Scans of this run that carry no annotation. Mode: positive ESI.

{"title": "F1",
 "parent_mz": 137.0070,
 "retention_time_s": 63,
 "peakList": [[90.989,7],[95.089,7],[97.995,56],[99.991,10],[100.008,10],[101.005,8],[107.000,70],[107.974,8],[107.996,8],[109.014,16],[115.919,7],[116.005,100],[117.010,8],[118.012,8],[121.085,6],[125.009,22],[134.941,11],[135.082,8]]}

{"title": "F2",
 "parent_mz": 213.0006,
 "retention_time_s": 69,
 "peakList": [[97.995,18],[99.988,7],[106.961,8],[106.999,28],[107.990,7],[116.006,17],[130.135,8],[134.981,9],[135.064,8],[137.001,100],[138.002,21],[146.007,89],[147.005,11],[149.095,7],[163.011,7],[167.145,8],[176.008,31],[177.094,8]]}

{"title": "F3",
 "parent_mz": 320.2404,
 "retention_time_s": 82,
 "peakList": [[162.974,100],[163.018,5],[163.981,7],[164.966,7],[168.080,5],[175.959,5],[180.984,21],[190.077,4],[198.998,5],[201.970,5],[206.118,5],[222.965,4],[240.888,5],[240.988,39],[241.990,11],[242.994,8],[256.930,4],[258.995,5]]}

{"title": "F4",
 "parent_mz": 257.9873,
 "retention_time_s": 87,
 "peakList": [[119.875,11],[121.103,13],[123.042,11],[134.956,40],[135.957,16],[138.834,13],[143.039,14],[152.969,17],[156.036,12],[178.946,100],[179.961,21],[189.014,11],[190.057,12],[196.030,11],[196.953,19],[197.974,14],[219.974,16],[256.260,18]]}

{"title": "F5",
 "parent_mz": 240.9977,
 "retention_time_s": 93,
 "peakList": [[97.998,4],[109.108,4],[128.953,4],[135.982,4],[145.048,4],[162.974,100],[163.050,5],[163.156,4],[163.976,7],[164.969,11],[165.060,4],[172.064,4],[179.110,4],[180.984,25],[181.991,7],[182.986,3],[197.989,8],[232.036,4]]}

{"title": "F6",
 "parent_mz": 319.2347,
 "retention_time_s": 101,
 "peakList": [[134.920,7],[149.966,7],[162.942,7],[162.973,100],[163.976,6],[164.967,15],[165.014,7],[180.986,31],[188.126,8],[198.996,8],[215.990,7],[221.038,7],[223.132,7],[240.987,87],[241.988,13],[242.987,15],[263.020,6],[283.133,9]]}

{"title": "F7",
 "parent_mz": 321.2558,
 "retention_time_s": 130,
 "peakList": [[134.103,6],[152.959,6],[162.973,100],[163.978,8],[164.971,22],[180.984,23],[181.989,8],[224.081,5],[236.036,7],[240.987,20],[241.154,7],[241.988,12],[242.079,6],[242.983,14],[244.926,6],[261.003,6],[319.190,6],[319.222,12]]}

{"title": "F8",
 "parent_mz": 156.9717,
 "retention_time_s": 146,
 "peakList": [[88.954,8],[97.995,56],[101.083,8],[106.035,8],[106.963,8],[107.000,74],[107.998,12],[108.999,7],[113.967,15],[116.006,100],[117.003,9],[118.001,8],[124.022,8],[135.946,8],[136.998,22],[138.000,9],[143.988,8],[146.007,47]]}

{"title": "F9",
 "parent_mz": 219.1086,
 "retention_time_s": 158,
 "peakList": [[99.996,48],[132.007,60],[134.962,67],[139.003,51],[140.999,51],[148.008,52],[162.974,48],[176.932,83],[178.917,54],[181.046,55],[189.000,53],[194.947,68],[200.063,62],[200.995,51],[201.043,50],[217.011,51],[217.106,100],[217.199,50]]}

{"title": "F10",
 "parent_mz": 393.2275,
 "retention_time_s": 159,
 "peakList": [[132.069,34],[139.080,36],[140.056,28],[149.025,28],[150.952,29],[163.980,30],[177.024,29],[181.088,32],[195.096,100],[198.056,41],[210.012,27],[267.157,27],[285.097,27],[288.045,33],[315.076,28],[319.024,30],[332.953,27],[390.180,33]]}

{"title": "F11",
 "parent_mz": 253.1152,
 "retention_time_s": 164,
 "peakList": [[111.077,37],[133.102,39],[143.978,34],[150.022,56],[151.006,33],[174.048,48],[177.062,45],[179.034,39],[183.049,43],[191.088,35],[193.083,47],[195.064,34],[197.117,70],[208.071,40],[234.089,53],[235.062,39],[245.066,37],[251.124,100]]}

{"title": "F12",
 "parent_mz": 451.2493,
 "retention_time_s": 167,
 "peakList": [[116.112,6],[117.081,6],[148.083,10],[172.090,6],[251.127,10],[253.105,100],[254.108,12],[254.168,6],[255.118,15],[258.075,6],[303.156,7],[316.134,6],[325.057,6],[329.141,6],[376.074,8],[415.383,7],[449.192,8],[449.222,11]]}

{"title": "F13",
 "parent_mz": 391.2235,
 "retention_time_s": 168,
 "peakList": [[135.118,9],[149.024,10],[151.011,8],[161.095,18],[162.973,10],[179.106,15],[189.082,7],[195.100,16],[195.126,7],[197.118,100],[201.168,9],[219.100,17],[248.063,8],[253.075,7],[315.102,8],[331.992,8],[360.197,7],[389.195,12]]}

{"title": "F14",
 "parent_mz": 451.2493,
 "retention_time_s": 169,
 "peakList": [[125.097,6],[137.064,6],[148.042,7],[207.099,10],[225.083,6],[239.128,6],[253.104,100],[254.107,20],[255.084,8],[255.119,21],[256.123,6],[285.084,6],[305.155,6],[315.657,6],[351.212,6],[371.214,8],[377.209,5],[449.200,11]]}

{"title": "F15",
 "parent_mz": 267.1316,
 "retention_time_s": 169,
 "peakList": [[105.037,16],[109.072,15],[121.098,28],[127.079,17],[131.058,17],[133.103,24],[135.078,16],[137.027,23],[159.081,36],[179.112,18],[189.126,16],[193.090,16],[194.085,23],[211.070,16],[238.108,17],[243.049,16],[265.104,21],[265.142,100]]}

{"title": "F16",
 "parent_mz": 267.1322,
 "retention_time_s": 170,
 "peakList": [[102.061,25],[105.071,24],[131.088,37],[134.105,25],[135.117,29],[173.041,26],[185.027,23],[187.082,24],[193.084,33],[196.105,24],[197.157,23],[214.105,26],[221.053,27],[226.105,36],[236.097,25],[245.123,24],[265.102,25],[265.143,100]]}

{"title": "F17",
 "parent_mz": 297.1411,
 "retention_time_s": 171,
 "peakList": [[101.003,3],[219.100,100],[220.101,11],[237.112,9],[295.151,5]]}

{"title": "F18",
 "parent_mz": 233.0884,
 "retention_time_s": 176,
 "peakList": [[87.038,47],[119.086,59],[131.035,61],[132.041,47],[133.103,50],[140.034,48],[142.083,52],[145.066,100],[160.056,53],[161.052,52],[176.107,47],[177.056,47],[187.082,55],[193.033,100],[203.063,47],[203.092,48],[213.069,47],[215.107,48]]}

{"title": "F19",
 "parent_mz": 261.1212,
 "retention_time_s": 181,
 "peakList": [[105.069,14],[142.069,9],[152.956,9],[176.903,9],[183.080,10],[183.136,100],[184.142,10],[189.051,10],[195.081,16],[200.078,15],[222.122,9],[227.150,9],[233.113,14],[234.113,9],[242.083,10],[242.190,44],[243.194,14],[259.124,18]]}

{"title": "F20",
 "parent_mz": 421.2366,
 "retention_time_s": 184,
 "peakList": [[131.085,27],[137.062,24],[160.991,24],[162.046,25],[179.920,27],[211.096,24],[219.136,29],[233.067,24],[247.095,24],[256.126,24],[299.199,30],[372.207,24],[375.176,34],[377.195,24],[405.192,26],[419.081,25],[419.166,36],[419.236,100]]}

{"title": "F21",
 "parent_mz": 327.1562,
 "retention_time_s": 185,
 "peakList": [[101.065,14],[108.081,14],[133.107,16],[161.107,15],[165.039,17],[165.127,16],[181.082,18],[213.072,36],[223.096,100],[235.772,14],[237.120,13],[247.011,13],[247.087,14],[254.139,14],[279.083,29],[287.121,20],[312.157,17],[325.155,16]]}

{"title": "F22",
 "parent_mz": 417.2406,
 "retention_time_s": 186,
 "peakList": [[135.042,42],[164.079,32],[217.123,34],[249.111,50],[263.138,35],[275.111,38],[279.124,32],[339.149,34],[341.148,38],[342.104,32],[350.183,32],[357.201,100],[359.211,43],[361.211,34],[378.162,32],[387.217,36],[415.174,60],[415.212,69]]}

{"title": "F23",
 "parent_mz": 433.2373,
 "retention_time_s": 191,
 "peakList": [[211.095,9],[263.123,16],[289.140,11],[297.187,10],[303.159,11],[315.194,13],[341.181,10],[347.169,10],[355.178,12],[371.178,13],[372.187,11],[388.185,14],[395.108,19],[396.111,10],[413.124,11],[415.209,13],[431.145,29],[431.204,100]]}

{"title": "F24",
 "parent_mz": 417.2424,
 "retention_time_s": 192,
 "peakList": [[99.045,12],[144.098,11],[187.076,13],[201.046,13],[203.055,12],[230.096,11],[263.132,12],[275.113,13],[285.150,16],[296.171,16],[339.188,12],[346.235,20],[355.184,14],[357.206,25],[379.131,16],[401.220,12],[415.163,28],[415.208,100]]}

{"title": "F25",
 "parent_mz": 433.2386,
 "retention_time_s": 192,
 "peakList": [[151.113,24],[163.112,32],[207.121,26],[235.176,28],[263.123,23],[269.151,24],[288.255,23],[295.038,23],[347.145,23],[355.191,22],[356.153,27],[357.205,37],[395.109,27],[413.111,26],[430.245,28],[431.137,30],[431.207,100],[431.241,60]]}

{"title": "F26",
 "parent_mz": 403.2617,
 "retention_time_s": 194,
 "peakList": [[105.031,52],[109.102,78],[119.088,49],[137.097,80],[141.087,48],[145.103,47],[150.085,58],[173.133,100],[175.081,77],[177.128,50],[268.043,51],[301.151,48],[325.156,64],[326.156,56],[339.654,59],[360.246,50],[363.152,70],[401.196,95]]}

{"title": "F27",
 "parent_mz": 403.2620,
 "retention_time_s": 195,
 "peakList": [[139.082,58],[148.992,59],[156.033,60],[166.032,59],[205.053,60],[206.126,58],[247.130,75],[251.119,62],[262.032,59],[300.115,59],[313.232,61],[319.189,73],[325.143,100],[341.216,100],[373.188,83],[374.195,73],[401.194,70],[401.222,85]]}

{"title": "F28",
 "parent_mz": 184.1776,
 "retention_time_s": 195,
 "peakList": [[93.069,46],[100.119,45],[100.959,40],[112.112,100],[118.071,47],[123.117,52],[127.005,43],[130.156,100],[137.059,43],[148.005,45],[149.107,45],[156.134,43],[164.982,41],[166.174,41],[172.118,46],[175.112,42],[181.208,43],[182.123,71]]}

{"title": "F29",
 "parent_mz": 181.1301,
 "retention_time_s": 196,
 "peakList": [[89.880,41],[101.002,99],[102.004,35],[105.071,35],[107.051,34],[119.094,39],[121.105,33],[122.108,39],[125.062,66],[128.110,41],[135.077,48],[135.116,100],[137.132,35],[139.076,37],[141.030,43],[145.102,47],[162.976,36],[163.113,79]]}

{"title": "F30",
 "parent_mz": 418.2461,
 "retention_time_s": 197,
 "peakList": [[109.064,41],[121.065,21],[149.068,20],[165.090,26],[238.122,19],[253.131,19],[316.158,25],[329.180,32],[330.177,19],[343.187,20],[346.227,27],[352.200,19],[355.182,38],[357.205,58],[387.131,24],[401.181,19],[415.208,100],[416.211,80]]}

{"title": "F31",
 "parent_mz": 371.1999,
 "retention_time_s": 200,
 "peakList": [[131.083,39],[135.042,67],[148.076,39],[149.060,56],[159.070,41],[161.095,55],[171.116,66],[195.120,41],[201.063,42],[253.074,53],[255.128,42],[287.171,43],[313.180,42],[319.127,48],[334.185,43],[348.164,43],[359.057,41],[369.168,100]]}

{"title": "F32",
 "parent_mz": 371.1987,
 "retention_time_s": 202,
 "peakList": [[135.119,44],[145.103,47],[147.085,48],[159.089,56],[167.090,45],[173.095,48],[205.050,44],[239.035,48],[248.138,48],[265.043,45],[285.182,53],[293.156,44],[293.214,60],[300.215,48],[327.161,60],[353.174,57],[354.688,47],[369.180,100]]}

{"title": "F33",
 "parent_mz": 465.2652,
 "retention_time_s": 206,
 "peakList": [[165.149,22],[173.062,23],[249.167,23],[275.248,22],[296.198,23],[305.148,26],[331.191,29],[385.195,31],[387.212,40],[387.899,23],[390.148,26],[403.213,31],[433.218,28],[462.265,28],[463.152,26],[463.224,97],[463.266,100],[463.313,23]]}

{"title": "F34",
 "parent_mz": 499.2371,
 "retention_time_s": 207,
 "peakList": [[108.929,55],[158.156,67],[205.067,60],[205.110,57],[217.097,55],[243.074,56],[299.111,97],[301.333,75],[310.035,57],[339.192,79],[387.664,62],[407.704,59],[418.988,62],[449.981,63],[483.283,85],[496.157,58],[497.134,100],[497.290,94]]}

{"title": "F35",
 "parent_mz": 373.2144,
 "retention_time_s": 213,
 "peakList": [[161.092,85],[177.118,63],[189.090,91],[203.109,99],[209.099,87],[239.146,71],[255.000,68],[268.264,63],[271.170,98],[286.089,63],[299.200,71],[304.051,89],[324.134,64],[325.175,76],[327.193,67],[355.185,72],[357.200,100],[371.180,98]]}

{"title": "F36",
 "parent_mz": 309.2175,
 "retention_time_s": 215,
 "peakList": [[109.847,61],[111.062,62],[113.095,56],[135.084,63],[142.048,58],[149.939,51],[157.102,100],[170.124,68],[193.123,58],[205.055,59],[208.067,61],[209.118,88],[237.171,71],[247.167,61],[255.125,82],[289.241,63],[291.765,52],[307.189,81]]}

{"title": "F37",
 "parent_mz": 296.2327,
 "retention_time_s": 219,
 "peakList": [[117.072,31],[119.085,43],[181.075,31],[185.096,45],[187.142,36],[191.108,44],[197.135,47],[207.174,32],[217.096,45],[219.103,41],[219.142,68],[221.151,41],[235.106,51],[235.131,63],[267.107,31],[277.216,100],[294.163,35],[294.229,35]]}

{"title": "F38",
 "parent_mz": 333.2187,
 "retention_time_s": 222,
 "peakList": [[107.085,47],[109.068,37],[121.101,38],[163.068,48],[169.102,52],[175.109,41],[176.990,44],[215.075,36],[215.138,48],[219.144,42],[224.107,35],[243.172,42],[255.174,83],[265.046,39],[273.181,43],[315.194,40],[317.209,63],[331.185,100]]}

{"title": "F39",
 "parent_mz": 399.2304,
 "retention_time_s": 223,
 "peakList": [[105.071,14],[133.100,26],[137.097,13],[139.084,13],[142.081,14],[289.052,17],[299.196,16],[323.219,14],[327.193,18],[328.191,15],[339.190,57],[341.209,80],[342.214,15],[346.250,20],[364.222,14],[379.240,18],[397.198,100],[397.252,25]]}

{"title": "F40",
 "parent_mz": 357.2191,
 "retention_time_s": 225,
 "peakList": [[129.067,18],[131.089,15],[177.092,21],[178.095,13],[207.110,12],[243.139,23],[257.156,20],[276.954,26],[281.169,16],[299.165,26],[299.202,36],[300.204,15],[311.164,20],[325.148,12],[341.207,19],[354.193,12],[355.147,14],[355.186,100]]}

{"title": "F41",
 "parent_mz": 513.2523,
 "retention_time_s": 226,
 "peakList": [[147.080,60],[159.083,59],[193.162,60],[209.080,59],[223.125,76],[234.131,68],[237.109,100],[238.116,59],[246.101,59],[299.099,55],[332.227,57],[339.041,56],[347.139,57],[473.706,56],[479.270,56],[510.234,56],[510.378,89],[511.230,85]]}

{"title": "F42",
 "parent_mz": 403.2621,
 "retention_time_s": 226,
 "peakList": [[110.039,5],[185.008,6],[213.165,5],[245.113,5],[255.139,4],[281.179,4],[285.188,6],[323.217,6],[341.211,21],[342.215,8],[343.179,5],[343.224,8],[357.204,5],[377.172,8],[385.237,6],[389.013,5],[400.217,6],[401.229,100]]}

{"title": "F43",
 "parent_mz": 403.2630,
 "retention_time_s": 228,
 "peakList": [[135.085,6],[136.092,6],[182.013,7],[218.093,6],[257.128,7],[293.154,7],[298.215,6],[327.683,6],[331.190,7],[335.168,7],[340.194,8],[341.206,40],[342.212,14],[357.210,6],[383.252,7],[399.209,9],[400.216,17],[401.231,100]]}

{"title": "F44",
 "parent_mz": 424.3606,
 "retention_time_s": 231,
 "peakList": [[129.073,77],[140.119,76],[143.017,79],[156.080,73],[157.111,64],[161.057,63],[171.084,64],[172.136,72],[211.138,69],[219.036,65],[309.103,87],[318.146,71],[340.249,75],[349.179,68],[366.710,68],[393.227,85],[393.279,67],[422.256,100]]}

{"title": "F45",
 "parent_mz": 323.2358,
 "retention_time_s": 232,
 "peakList": [[121.064,8],[121.101,8],[123.045,12],[163.107,8],[179.140,7],[181.120,15],[193.119,7],[208.139,8],[235.130,24],[277.216,17],[285.204,7],[287.199,10],[295.226,24],[296.232,14],[303.237,9],[305.211,100],[306.217,15],[321.171,16]]}

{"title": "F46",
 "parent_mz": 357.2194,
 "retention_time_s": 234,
 "peakList": [[105.066,14],[133.097,13],[137.097,14],[169.121,16],[181.101,12],[199.081,12],[222.896,12],[257.101,14],[267.010,12],[279.196,14],[280.146,12],[295.159,16],[300.232,13],[312.176,13],[313.182,19],[332.180,14],[355.188,100],[355.281,12]]}

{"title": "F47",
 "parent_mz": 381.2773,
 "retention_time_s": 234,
 "peakList": [[122.068,51],[128.065,48],[131.083,46],[161.115,45],[171.063,100],[173.094,44],[175.088,45],[233.118,71],[258.165,46],[261.126,46],[269.185,53],[279.167,45],[285.181,52],[292.159,49],[303.164,81],[315.194,63],[343.232,46],[379.240,84]]}

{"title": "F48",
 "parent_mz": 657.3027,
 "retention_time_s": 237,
 "peakList": [[123.119,62],[143.079,50],[185.132,61],[213.077,75],[235.116,50],[250.123,61],[251.074,57],[277.216,52],[281.097,97],[295.121,62],[343.161,52],[375.181,54],[382.164,100],[386.669,57],[387.064,50],[417.193,62],[483.156,55],[553.243,91]]}

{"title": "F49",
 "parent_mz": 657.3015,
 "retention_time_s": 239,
 "peakList": [[161.123,32],[179.040,35],[190.777,34],[195.060,84],[213.069,32],[229.071,33],[245.106,45],[281.098,67],[295.114,100],[326.251,35],[339.122,43],[367.132,51],[381.153,71],[385.143,60],[437.235,34],[459.232,37],[467.187,42],[553.218,36]]}

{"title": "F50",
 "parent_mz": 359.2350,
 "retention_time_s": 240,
 "peakList": [[117.076,4],[133.066,4],[152.944,4],[174.944,4],[179.069,4],[181.098,4],[197.093,5],[199.020,4],[233.132,4],[257.117,6],[279.086,4],[288.920,4],[297.182,8],[299.199,9],[317.214,4],[320.358,4],[357.113,4],[357.203,100]]}

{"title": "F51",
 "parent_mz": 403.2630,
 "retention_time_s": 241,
 "peakList": [[109.101,18],[139.117,16],[159.083,14],[200.028,15],[217.023,14],[249.120,14],[254.907,14],[255.139,15],[275.142,15],[313.122,18],[314.162,16],[322.906,15],[341.210,14],[345.683,15],[359.216,29],[360.223,59],[363.140,14],[401.229,100]]}

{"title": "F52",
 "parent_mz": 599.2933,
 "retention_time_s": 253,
 "peakList": [[195.062,63],[204.102,52],[209.079,61],[223.093,61],[295.117,78],[324.144,77],[332.895,49],[349.677,54],[409.183,99],[423.234,49],[465.264,48],[483.511,49],[485.754,57],[596.325,100],[597.266,60],[597.302,80],[597.339,68],[597.430,51]]}

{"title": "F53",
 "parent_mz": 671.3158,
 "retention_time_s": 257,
 "peakList": [[195.062,24],[223.092,53],[274.090,100],[275.093,33],[281.101,61],[282.102,31],[299.114,22],[309.134,50],[310.136,21],[337.101,22],[367.137,50],[385.140,27],[395.167,55],[421.233,80],[422.246,23],[471.179,23],[481.204,24],[613.373,23]]}

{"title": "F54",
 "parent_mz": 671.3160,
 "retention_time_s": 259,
 "peakList": [[213.075,32],[213.124,24],[223.092,63],[274.091,85],[276.085,21],[281.100,95],[299.108,47],[309.130,60],[356.696,22],[367.138,41],[385.149,48],[395.166,100],[421.232,22],[422.241,24],[453.171,22],[471.186,52],[481.204,59],[567.243,44]]}

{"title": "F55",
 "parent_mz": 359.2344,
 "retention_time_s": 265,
 "peakList": [[95.083,33],[131.083,36],[133.110,43],[158.972,34],[163.109,35],[181.101,37],[220.934,37],[229.119,33],[283.108,41],[285.111,37],[290.132,42],[295.171,35],[296.197,46],[307.848,38],[312.218,34],[320.062,39],[341.203,35],[357.204,100]]}

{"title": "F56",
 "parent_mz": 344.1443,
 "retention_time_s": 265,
 "peakList": [[91.078,53],[115.022,51],[142.124,53],[142.908,52],[173.049,49],[173.096,56],[178.984,61],[204.062,53],[229.041,66],[244.078,83],[249.249,60],[258.099,100],[266.107,51],[273.253,59],[285.183,69],[293.137,49],[321.931,49],[342.262,56]]}

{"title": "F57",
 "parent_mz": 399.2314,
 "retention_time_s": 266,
 "peakList": [[335.075,3],[339.114,3],[339.192,100],[340.195,23],[341.199,6],[355.142,5],[357.201,11],[367.106,15],[368.114,4],[381.242,4],[396.265,3]]}

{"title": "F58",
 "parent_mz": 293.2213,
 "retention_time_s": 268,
 "peakList": [[105.069,44],[107.083,29],[121.103,23],[134.029,18],[145.101,24],[160.128,25],[164.112,22],[177.133,26],[179.145,25],[196.169,25],[199.143,24],[235.211,18],[242.199,28],[259.205,47],[273.183,25],[275.199,56],[277.215,100],[291.193,32]]}

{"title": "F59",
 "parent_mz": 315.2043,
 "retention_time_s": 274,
 "peakList": [[133.102,54],[137.132,53],[139.139,52],[159.118,54],[161.095,60],[162.965,49],[171.143,61],[181.096,60],[202.134,49],[217.126,61],[221.195,52],[239.085,53],[253.110,56],[256.130,56],[263.229,54],[274.086,55],[299.255,52],[313.232,100]]}

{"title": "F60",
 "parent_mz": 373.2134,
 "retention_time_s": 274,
 "peakList": [[82.942,10],[97.061,9],[146.988,10],[147.044,9],[148.086,9],[149.058,9],[223.027,9],[258.130,10],[281.183,9],[285.091,10],[291.160,9],[293.210,100],[294.164,10],[294.210,25],[309.177,9],[358.209,10],[367.352,9],[371.231,12]]}

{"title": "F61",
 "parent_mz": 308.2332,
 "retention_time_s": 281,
 "peakList": [[115.059,59],[183.080,59],[188.085,56],[195.095,62],[199.163,77],[208.105,54],[208.125,71],[230.953,77],[251.097,52],[251.176,52],[256.094,56],[265.102,59],[265.170,86],[273.100,56],[276.084,63],[280.966,67],[306.159,100],[306.229,84]]}

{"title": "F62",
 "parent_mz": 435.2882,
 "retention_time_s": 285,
 "peakList": [[96.042,60],[139.111,52],[150.064,52],[164.146,59],[170.119,100],[176.914,54],[178.912,60],[205.116,52],[336.241,64],[347.315,53],[354.261,76],[374.284,53],[402.336,71],[412.662,54],[420.354,64],[421.350,58],[432.277,53],[433.252,69]]}

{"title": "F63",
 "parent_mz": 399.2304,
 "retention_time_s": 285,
 "peakList": [[109.103,9],[127.113,8],[159.077,7],[159.116,6],[173.097,11],[183.104,10],[184.101,10],[185.098,8],[211.112,12],[297.182,7],[319.229,6],[339.193,100],[340.195,37],[341.202,7],[355.144,7],[381.247,9],[396.277,7],[397.236,6]]}

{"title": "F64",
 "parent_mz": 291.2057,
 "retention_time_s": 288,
 "peakList": [[112.107,25],[139.141,25],[140.106,35],[142.091,27],[151.114,32],[160.132,100],[176.070,25],[187.087,27],[210.085,26],[216.089,25],[236.097,28],[239.118,27],[249.217,34],[250.126,25],[275.133,31],[275.192,49],[277.243,28],[289.173,40]]}

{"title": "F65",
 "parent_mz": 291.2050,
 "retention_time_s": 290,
 "peakList": [[118.955,26],[140.145,26],[150.950,26],[151.150,30],[160.131,36],[165.080,29],[170.117,94],[177.128,26],[189.014,26],[192.093,27],[197.096,27],[197.932,26],[210.114,27],[244.092,26],[249.185,100],[273.215,28],[275.205,43],[289.161,31]]}

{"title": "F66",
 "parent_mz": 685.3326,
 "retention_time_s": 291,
 "peakList": [[117.072,42],[209.080,58],[237.104,42],[243.947,49],[255.112,49],[294.171,44],[295.112,100],[299.109,52],[305.219,43],[309.141,55],[316.138,46],[343.210,42],[362.668,53],[381.150,60],[385.149,60],[596.202,44],[678.234,49],[683.289,44]]}

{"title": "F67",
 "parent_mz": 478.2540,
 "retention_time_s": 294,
 "peakList": [[93.068,69],[113.091,62],[145.096,60],[195.106,53],[195.883,53],[202.092,67],[204.077,52],[211.154,52],[224.075,64],[231.136,58],[235.135,56],[243.148,53],[293.209,52],[397.038,62],[419.163,56],[475.235,100],[476.118,54],[476.210,71]]}

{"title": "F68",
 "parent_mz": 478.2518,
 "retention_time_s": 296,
 "peakList": [[107.094,41],[110.101,36],[153.040,34],[169.087,39],[195.031,36],[204.111,41],[257.127,34],[267.215,35],[299.168,35],[333.179,34],[343.180,36],[350.306,37],[399.317,35],[401.226,41],[403.148,35],[407.169,45],[419.104,100],[457.748,42]]}

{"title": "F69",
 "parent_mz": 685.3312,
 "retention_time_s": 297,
 "peakList": [[195.062,26],[209.080,35],[213.072,33],[223.096,33],[237.108,33],[281.101,71],[295.116,100],[299.112,32],[309.128,65],[323.143,55],[395.167,38],[399.162,27],[401.225,23],[409.181,60],[485.199,27],[495.219,44],[571.233,23],[581.258,28]]}

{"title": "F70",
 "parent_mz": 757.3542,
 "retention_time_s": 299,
 "peakList": [[195.062,50],[223.096,37],[281.100,100],[282.101,45],[299.110,33],[309.129,79],[339.194,47],[367.139,54],[381.149,33],[385.148,33],[395.168,57],[396.168,51],[471.187,57],[478.231,33],[481.205,72],[482.208,34],[567.240,67],[568.251,44]]}

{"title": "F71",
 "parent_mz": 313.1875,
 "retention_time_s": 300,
 "peakList": [[107.084,75],[141.079,86],[143.087,88],[149.066,81],[181.120,96],[185.116,100],[187.150,86],[210.033,75],[226.147,79],[239.100,84],[243.157,75],[266.241,77],[267.121,81],[278.254,75],[295.267,75],[307.165,86],[309.160,75],[311.188,86]]}

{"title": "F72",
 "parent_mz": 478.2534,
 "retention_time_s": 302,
 "peakList": [[476.230,100]]}

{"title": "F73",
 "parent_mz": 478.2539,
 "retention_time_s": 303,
 "peakList": [[229.084,73],[307.148,77],[399.208,100]]}

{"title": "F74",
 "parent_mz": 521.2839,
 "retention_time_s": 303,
 "peakList": [[161.102,73],[201.131,68],[251.060,78],[258.113,80],[259.126,67],[264.159,100],[265.168,64],[309.153,64],[342.183,71],[368.192,76],[381.705,82],[387.157,83],[398.059,71],[412.735,72],[421.212,73],[430.980,64],[490.495,69],[519.265,63]]}

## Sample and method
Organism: Cyanobacteria
Acquired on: maXis
Preparation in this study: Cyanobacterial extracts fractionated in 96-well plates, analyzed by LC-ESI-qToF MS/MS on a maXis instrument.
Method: LC-ESI-qToF MS/MS, maXis
Dataset: Cyanobacteria
Repository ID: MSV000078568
